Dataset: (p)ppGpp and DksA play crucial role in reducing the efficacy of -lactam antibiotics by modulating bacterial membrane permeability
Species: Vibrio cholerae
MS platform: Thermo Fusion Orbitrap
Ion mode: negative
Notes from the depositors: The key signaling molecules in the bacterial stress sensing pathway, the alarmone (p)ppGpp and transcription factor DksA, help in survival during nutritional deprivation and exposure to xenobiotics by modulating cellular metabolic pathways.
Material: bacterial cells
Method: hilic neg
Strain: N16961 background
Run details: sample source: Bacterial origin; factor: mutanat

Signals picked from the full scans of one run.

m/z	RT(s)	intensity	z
169.833	3	1.9e4	-
123.902	5	5.3e4	-
167.837	5	2.1e4	-
125.899	5	1.4e4	-
125.900	7	1.7e4	-
186.883	7	5.4e3	-
305.082	8	1.7e4	-
232.975	10	4.6e4	-
218.960	10	1.0e4	-
222.850	10	8.6e3	-
213.056	12	1.6e4	-
174.970	12	5.4e3	-
158.847	14	1.4e4	-
482.808	14	4.9e3	-
200.174	14	4.7e3	-
160.844	16	1.2e4	-
231.979	16	6.8e3	-
187.861	16	5.9e3	-
430.769	17	5.4e3	-
558.738	17	5.0e3	-
210.963	17	4.8e3	-
143.991	17	4.7e3	-
233.979	19	5.6e3	-
374.986	19	4.6e3	-
211.134	19	4.6e3	-
726.452	19	4.6e3	-
382.872	19	4.6e3	-
220.853	21	1.2e4	-
280.820	21	5.7e3	-
164.021	21	4.8e3	-
375.249	23	5.6e3	-
420.251	23	5.1e3	-
336.780	23	5.0e3	-
163.839	24	5.4e3	-
460.599	24	4.6e3	-
93.009	24	4.6e3	-
400.844	26	5.4e3	-
504.654	26	5.2e3	-
448.620	26	4.9e3	-
184.886	28	6.6e3	-
422.738	28	4.8e3	-
308.940	28	4.8e3	-
344.931	30	4.8e3	-
291.028	30	4.6e3	-
637.527	31	5.0e3	-
332.791	31	4.7e3	-
102.019	33	5.7e3	-
440.703	35	7.0e3	-
169.877	35	6.9e3	-
442.701	35	5.2e3	-
127.076	37	5.7e3	-
302.746	37	5.7e3	-
138.970	39	5.0e3	-
534.694	39	5.0e3	-
388.658	40	7.2e3	-
460.761	40	6.8e3	-
974.132	40	4.9e3	-
143.991	42	5.5e3	-
264.838	42	5.1e3	-
394.859	44	6.4e3	-
187.010	44	5.1e3	-
177.903	46	6.8e3	-
134.047	47	2.2e4	-
117.929	47	1.6e4	-
115.921	47	1.2e4	-
143.915	47	1.1e4	-
213.880	47	1.0e4	-
118.918	47	7.7e3	-
194.906	47	6.2e3	-
155.911	47	6.2e3	-
178.943	47	5.7e3	-
158.939	47	5.7e3	-
507.581	47	5.0e3	-
261.893	47	4.6e3	-
281.121	49	8.0e3	-
489.278	51	3.4e4	-
395.263	53	3.6e4	-
327.164	53	2.7e4	-
155.866	53	1.4e4	-
421.226	54	5.6e4	1
409.146	54	5.5e4	-
351.200	54	5.0e4	-
685.482	54	4.8e4	1
279.164	54	4.6e4	-
284.174	54	4.6e4	2
136.892	54	4.0e4	-
513.310	54	3.9e4	-
337.545	54	3.5e4	-
340.868	54	3.1e4	-
421.203	54	2.6e4	-
407.187	54	2.6e4	-
653.302	54	2.5e4	-
363.125	54	2.2e4	-
441.253	56	5.6e4	-
321.175	56	2.9e4	-
716.487	56	2.5e4	-
404.219	56	1.9e4	-
557.337	56	1.9e4	-
274.161	56	1.0e4	-
731.487	60	4.3e4	1
